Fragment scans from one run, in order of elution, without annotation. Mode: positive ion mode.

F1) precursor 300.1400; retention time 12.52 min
95.0354	83
123.0310	180
125.0235	38
129.1394	47
165.0573	35
171.9827	47
177.0820	114
212.0208	185
225.0078	97
239.1261	104
241.9891	47
243.9824	39
249.0807	66
254.1625	156
255.9668	71
257.9173	79
272.2779	73
273.1847	104
282.1739	999
283.1264	770

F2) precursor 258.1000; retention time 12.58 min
99.1091	40
137.0415	32
138.9389	54
157.0658	35
185.9004	78
187.1992	58
190.0874	35
191.0818	30
197.0483	47
198.0135	83
198.9973	162
201.1907	31
212.0282	132
240.2144	300
241.1564	999

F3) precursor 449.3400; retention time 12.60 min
109.1010	37
123.0793	38
123.1166	49
138.9929	33
140.9910	39
179.0355	126
181.0333	124
318.8566	146
319.2604	40
320.8540	127
358.8985	364
359.8994	65
360.8976	390
391.7762	110
407.7874	43
408.7920	98
409.7871	999
413.3507	40
418.7769	34
419.7827	485
431.3893	141

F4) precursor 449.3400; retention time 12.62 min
123.0381	66
173.2187	31
255.3109	32
389.2856	176
391.2856	64
403.3661	37
405.2164	35
413.3307	117
418.8419	32
422.0839	56
431.2915	999
432.1249	91
433.0275	55
440.4704	136

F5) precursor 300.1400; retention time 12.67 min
106.1200	140
114.0409	69
123.1586	78
137.0347	111
152.1762	53
156.9903	169
168.1268	78
180.9004	70
184.1000	52
187.1370	59
205.1422	47
240.1269	154
254.2995	155
258.2990	144
259.2567	67
272.0980	49
273.0234	101
282.2186	967
283.2810	999
286.3076	106

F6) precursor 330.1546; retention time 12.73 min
137.1048	49
142.9775	53
165.1970	63
181.0643	39
186.0386	386
187.0995	59
207.1334	999
226.0146	37
245.0953	64
253.1700	36
254.1905	36
255.1373	83
256.0091	49
258.1623	60
270.3174	107
271.8604	92
293.3050	43
295.3170	89
302.8248	50
311.2040	91
312.3700	123
313.2689	218

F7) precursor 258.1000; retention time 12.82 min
88.0048	43
97.0790	43
128.1518	55
130.0909	43
134.9662	89
139.0916	36
147.1639	78
157.1980	85
163.1457	55
170.1498	82
171.0041	59
182.1195	48
184.1786	54
186.0846	232
190.1596	82
191.1843	40
198.1662	158
199.0792	477
214.0660	161
217.1513	54
217.9238	38
226.2677	85
239.1715	56
240.2489	323
241.1381	999

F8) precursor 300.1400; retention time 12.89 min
108.9856	45
110.9634	37
113.0334	64
119.9828	68
153.0995	119
164.9585	62
168.1523	111
172.0659	242
180.8128	39
199.1072	56
209.8707	91
232.8764	30
241.2155	243
247.1993	32
254.2564	181
258.1183	51
263.7784	31
265.0050	93
266.1646	84
282.2194	757
283.1267	999

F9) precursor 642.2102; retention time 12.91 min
97.8812	38
103.9881	46
166.1880	43
203.8487	45
223.0639	129
237.0793	646
238.2637	51
241.1375	40
266.9999	93
271.2275	53
281.0516	229
285.0103	197
299.0597	201
318.1624	44
341.0182	153
352.3108	43
355.0701	999
359.0312	149
374.1472	46
506.1690	43

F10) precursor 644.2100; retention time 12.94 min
90.9522	113
133.0855	147
141.0923	110
237.0790	555
238.0808	144
239.0771	227
281.0516	188
283.0500	148
287.0056	203
313.8056	110
343.0141	159
346.8467	106
355.0704	556
356.0696	289
357.0672	999
506.7705	124
542.3351	113
625.0320	138

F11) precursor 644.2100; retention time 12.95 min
222.9890	104
224.0515	36
225.1298	63
355.0474	265
356.0959	186
357.0494	430
371.0688	199
372.1314	170
373.0602	433
431.0442	30
445.0782	73
446.0893	70
447.0770	269
578.8773	78
593.4680	58
594.9968	999
609.0618	245
626.5320	35

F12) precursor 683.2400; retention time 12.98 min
321.1311	103
363.3605	114
379.1824	170
383.3108	330
384.2679	91
391.2007	174
425.3400	170
493.5461	165
494.4192	298
545.2039	103
558.5510	234
560.1708	124
565.2137	147
579.5629	136
583.2626	125
597.8602	228
598.5367	203
623.3636	327
624.3370	134
625.4164	537
627.4867	248
630.2040	209
639.5715	127
647.5450	251
648.3251	263
664.3678	248
665.5020	999
666.5493	195

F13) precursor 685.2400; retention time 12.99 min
296.1141	94
308.9673	92
313.1885	173
327.0025	134
339.2591	128
341.2786	119
353.1243	67
371.0936	154
385.0927	72
430.0616	198
460.0743	195
536.3846	70
549.9795	264
551.3452	118
564.4726	108
567.4462	81
570.3363	134
625.3920	270
626.2584	78
627.4203	665
632.2224	87
649.4782	130
653.1874	190
656.5557	81
667.2413	856
668.4197	999
670.4436	150
685.2466	378

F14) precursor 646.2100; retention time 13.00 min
223.9122	58
224.9788	37
355.0576	37
356.0770	90
357.0308	239
358.1338	109
359.0603	160
371.1558	48
372.0670	71
373.0757	387
374.0737	117
375.1128	161
433.0716	40
447.0600	141
448.0392	81
449.1295	137
581.0425	39
595.5472	53
597.0092	999
611.1111	273
628.7195	54
629.5697	64

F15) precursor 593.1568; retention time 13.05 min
163.0783	98
221.0718	53
332.2889	32
355.0094	999
355.8884	33
371.1046	177
387.0450	30
399.4247	30
458.8656	124
473.0169	40
475.1243	32
505.5495	30
507.9813	60
528.8968	43
532.4128	48
533.3764	100
534.5001	48
535.2714	41
566.4123	30
574.5233	212
575.4146	235
576.7325	200
584.8861	331

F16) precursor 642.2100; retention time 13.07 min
123.9270	51
222.2312	69
223.0647	115
237.0791	589
266.9970	65
281.0508	241
285.0093	204
299.0607	163
323.2756	58
341.0162	131
352.8188	76
355.0700	999
359.0288	88
636.7104	69

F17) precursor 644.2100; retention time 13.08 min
223.0060	145
224.1064	41
224.9942	45
282.9503	59
355.0339	209
356.0626	134
357.0509	376
371.1158	229
372.0653	115
373.0919	378
431.0779	47
445.0664	73
446.2636	64
447.1416	314
579.0370	82
593.6187	96
594.9753	999
609.2035	208

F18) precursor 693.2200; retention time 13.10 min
342.1820	59
401.2652	82
462.9881	66
508.2510	71
535.1596	64
557.2616	57
562.6465	62
563.4813	64
581.4171	103
589.4698	60
605.3577	81
608.1080	118
615.5462	84
618.4030	88
631.4465	130
632.5776	216
633.4737	136
634.2870	299
635.3339	373
637.4302	137
646.4755	66
648.6516	59
650.6535	74
657.2233	117
658.3051	79
674.4110	999
675.4177	808
676.4866	380

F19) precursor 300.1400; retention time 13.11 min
97.0935	77
110.9616	74
122.0837	42
154.1461	40
156.1722	190
166.1014	75
167.9112	50
175.1870	95
201.7778	157
212.2463	447
214.8725	122
243.2711	125
244.2224	38
247.2721	53
249.7536	69
254.1975	63
254.8466	58
259.1149	96
264.3215	114
268.1945	127
270.9838	124
272.1178	94
282.1724	777
283.1316	999
284.0185	59

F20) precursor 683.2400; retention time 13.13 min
201.1149	194
347.1666	181
354.1319	114
361.3008	115
365.2555	102
409.3856	167
424.2907	191
445.1751	101
451.3372	118
493.4317	154
494.5046	184
540.8192	147
553.2505	120
556.2256	100
559.6127	160
588.9912	375
594.2669	218
595.0283	163
598.1762	368
604.4668	184
607.4243	146
620.2760	104
623.3184	469
625.5111	342
645.1663	112
647.3300	278
665.3676	999
666.7300	291

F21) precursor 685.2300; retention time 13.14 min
209.2334	57
239.0253	91
329.2518	73
341.1115	135
357.0426	73
416.3156	102
460.3612	67
467.3784	95
499.8178	61
502.4263	77
503.2829	75
517.2964	97
550.5070	56
569.5698	67
570.5643	210
579.3251	108
580.6021	65
592.7023	141
619.5226	105
625.2388	196
626.6375	170
627.5016	633
652.4391	89
656.4356	86
667.3975	827
668.3417	999
670.4600	90
677.0541	125

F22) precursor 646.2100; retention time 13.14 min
152.8851	804
195.1517	935
270.9642	991
326.2835	971
370.7448	806
421.5045	999
536.7831	871
620.7440	953
622.0132	881

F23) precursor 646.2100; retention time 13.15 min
225.0779	91
355.1938	147
357.1396	168
358.0278	212
359.0973	235
372.1959	205
373.2009	207
374.2285	146
375.2171	248
446.1419	130
448.1738	164
449.1472	332
459.2496	138
501.7967	98
546.9001	209
557.4567	155
561.0175	219
581.1033	258
585.9770	129
588.3768	129
596.6024	707
597.2319	999
600.3378	271
610.7241	117
611.3275	288
619.1823	90
628.4674	380
629.5159	267

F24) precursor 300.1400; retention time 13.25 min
105.9748	54
109.0957	60
111.0879	50
120.9461	162
124.0207	42
128.0152	30
145.1583	43
154.1197	33
167.9749	96
176.1309	70
185.1552	44
197.1114	137
199.1984	43
203.0253	118
214.9449	58
236.0384	41
241.1568	99
245.1445	75
254.1016	280
258.2080	241
259.2443	40
265.2150	56
268.1249	87
269.2694	76
282.2601	377
283.2591	999

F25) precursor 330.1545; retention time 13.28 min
138.9940	40
145.0959	102
165.1233	44
181.1476	36
182.0689	39
186.0400	227
187.1338	79
197.1912	101
207.1257	999
208.1158	32
230.2418	33
235.2826	34
245.2801	56
258.1619	76
268.2189	342
269.1624	75
270.3371	32
271.2030	35
272.3198	73
284.7470	39
287.2272	33
289.0421	32
295.1091	45
301.2019	46
302.2646	41
311.3274	107
312.3691	167
313.2703	136

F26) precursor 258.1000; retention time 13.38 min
128.1179	101
130.9180	32
154.0465	64
167.0731	30
168.1413	113
183.2169	59
190.0600	56
191.1054	33
200.0453	40
215.1049	33
216.0138	70
216.9810	48
223.1035	117
230.9351	34
239.2995	77
240.2446	598
241.1523	999

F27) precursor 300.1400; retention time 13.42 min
81.0399	40
113.0998	65
114.0955	40
122.0470	60
125.9868	43
139.9922	51
147.1149	41
180.0938	54
181.1823	30
208.0490	51
211.2405	142
213.1261	56
237.1193	101
238.1461	177
239.9269	276
244.1282	341
250.9121	45
265.1859	37
268.0400	102
271.1791	48
282.1000	615
283.2784	999

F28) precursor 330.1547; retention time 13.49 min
124.1088	33
145.1846	51
163.0062	32
165.0721	42
183.1281	50
186.1351	441
187.2122	59
207.0735	999
255.2194	34
256.2278	139
258.0764	78
268.2711	291
269.3243	104
271.2486	52
272.1492	194
273.2761	58
295.2921	94
303.0411	61
311.3638	90
312.3139	184
313.2469	240
313.8966	46
320.9779	31

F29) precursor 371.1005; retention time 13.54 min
149.0450	52
266.9991	470
268.9782	37
281.0515	86
285.0098	999
299.0622	63
320.8547	72
355.0701	847

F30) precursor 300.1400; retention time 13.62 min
97.0776	35
111.0006	69
114.0283	92
137.1612	50
140.1028	70
151.1231	58
157.1942	37
167.9366	266
171.2202	302
184.0579	49
194.1772	61
208.1879	44
212.0975	184
226.1333	38
230.1864	32
239.2030	69
240.1103	188
254.0702	187
264.0610	309
265.3069	189
267.1974	659
269.2044	65
282.2512	879
283.1772	999
291.2033	58

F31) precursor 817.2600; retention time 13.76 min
282.9923	999
535.4515	323
557.4336	309
575.4333	42
799.5840	62

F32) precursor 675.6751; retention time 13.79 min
184.0733	999
185.0773	256
186.0775	131
321.3158	49
338.3409	113

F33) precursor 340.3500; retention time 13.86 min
270.1864	32
303.3088	41
304.3583	61
305.2361	495
322.3701	150
323.2558	999

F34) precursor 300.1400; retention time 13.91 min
139.9299	54
167.0721	62
168.1557	176
169.1328	114
170.0167	72
176.1425	132
187.0591	183
189.1136	32
195.1786	95
211.1822	76
215.0133	40
223.1918	81
225.1827	72
237.7319	182
242.1473	136
246.0531	63
252.2611	91
255.2614	104
258.1985	44
259.0641	58
265.1328	357
282.1801	906
283.1496	999
284.2752	77

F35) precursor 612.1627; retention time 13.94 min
207.0327	40
223.0638	553
225.0428	142
266.9986	52
281.0511	697
285.0095	105
297.0823	98
299.0616	519
355.0699	999

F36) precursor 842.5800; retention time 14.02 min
288.9401	94
396.9329	146
407.2653	155
441.1784	119
467.4331	155
554.8549	135
556.2828	97
605.4273	162
629.4858	163
643.6439	150
669.6745	389
670.5433	186
683.9838	279
695.4611	999
698.5212	286
706.3483	113
727.1985	134
757.2585	450
762.6199	111
767.7754	110
774.2363	298
781.9280	217
783.3963	191
784.3955	102
785.2501	170
798.7271	197
807.5524	98
824.6272	436

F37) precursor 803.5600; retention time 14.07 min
184.0739	52
219.1742	999
220.1777	748
221.1809	195

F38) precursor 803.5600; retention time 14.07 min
203.0561	71
219.0939	999
220.0982	758
221.0908	162
729.3179	49
730.3217	70
784.6716	33
785.7710	145
786.4563	209

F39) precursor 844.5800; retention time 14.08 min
264.2714	843
348.3675	75
440.2825	76
489.4933	145
502.5045	621
504.5515	155
506.5457	102
520.5011	999
582.5224	74
624.0038	87
695.5520	250
708.0615	161
713.7509	102
755.6967	140
759.1398	278
759.9633	96
762.5839	102
784.1876	82
785.5623	161
786.4966	231
788.5117	306
797.9968	119
800.5001	128
808.1968	129
810.6154	74
825.8864	138
826.6772	447
827.6911	105

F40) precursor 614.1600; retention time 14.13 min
133.0856	46
162.1807	34
207.0312	41
223.0637	904
224.0638	223
225.0597	369
227.0433	33
237.0799	87
281.0516	459
282.0519	200
283.0482	382
285.0095	38
287.0050	40
297.0826	161
298.0844	68
299.0601	328
300.0630	128
301.0588	345
355.0700	671
356.0700	349
357.0678	999
371.1027	48
373.1037	44
401.1751	33
402.4723	30
456.7420	33

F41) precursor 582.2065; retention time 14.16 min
237.0358	483
311.0806	63
371.0472	83
532.3744	112
533.0920	999

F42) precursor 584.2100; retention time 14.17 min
237.0796	999
238.0803	329
239.0763	546
311.0981	53
313.0956	59

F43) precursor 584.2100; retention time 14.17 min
237.0721	221
238.0865	84
239.0851	137
313.1005	30
373.1064	43
535.0720	999

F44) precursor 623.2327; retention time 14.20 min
225.1339	31
229.0262	42
269.2489	41
337.2152	153
415.2003	101
416.1765	147
467.1063	30
509.3482	33
511.0963	194
534.8203	32
535.5591	35
559.8487	42
563.3334	52
564.7883	39
566.2008	135
567.2230	999
604.4532	70
605.4749	181
606.4494	48
614.8228	84

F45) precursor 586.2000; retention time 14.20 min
237.0797	649
238.0802	411
239.0762	999
240.0772	219
241.0724	183
313.0955	68
315.0941	32

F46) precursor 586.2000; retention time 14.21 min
237.1115	112
238.1573	93
239.0926	196
240.0982	54
241.1210	40
375.1012	36
535.0782	32
536.2314	110
537.1379	999

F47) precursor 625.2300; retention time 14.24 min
281.0371	113
295.0748	98
298.3380	106
301.1783	91
311.1703	112
320.3240	98
340.2718	88
364.1759	88
367.4292	90
370.3113	105
387.1542	999
472.7221	84
537.2178	261
539.9373	229
565.3824	131
567.4440	119
568.2166	226
569.2676	161
579.0889	104
581.7244	108
583.1134	135
589.0299	133
590.2932	285
606.4144	433
607.3707	846
608.6115	277
616.1371	346
616.8752	108

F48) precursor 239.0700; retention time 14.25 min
73.0997	83
83.1010	96
89.1226	87
96.9976	104
99.1045	67
104.0342	116
123.1646	71
125.1089	214
133.0073	367
161.1562	248
181.0069	363
182.9911	103
193.1611	199
195.7936	136
197.0094	370
197.8586	40
206.7836	192
209.2506	74
212.1636	227
221.0959	999
223.7514	50
225.0794	93

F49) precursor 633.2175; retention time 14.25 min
110.8516	789
129.1490	819
173.7861	672
192.0296	917
216.1250	807
246.9522	806
306.8546	999
317.8280	789
335.2827	772
467.6779	795

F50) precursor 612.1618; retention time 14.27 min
207.0312	54
223.0638	752
225.0432	187
281.0513	661
285.0100	80
297.0822	75
299.0618	492
355.0701	999
553.3633	38

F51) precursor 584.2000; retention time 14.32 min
237.0794	999
238.0800	327
239.0759	582
311.0984	51
313.0954	58

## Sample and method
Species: Homo sapiens
MS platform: LTQ Velos ETD
Preparation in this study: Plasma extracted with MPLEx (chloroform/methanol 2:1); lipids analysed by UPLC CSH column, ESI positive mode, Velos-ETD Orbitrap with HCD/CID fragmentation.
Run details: clinical group: undiagnosed disease network participant (proband or relative); method: LC-MS/MS lipidomics, positive mode; material: blood plasma
Project: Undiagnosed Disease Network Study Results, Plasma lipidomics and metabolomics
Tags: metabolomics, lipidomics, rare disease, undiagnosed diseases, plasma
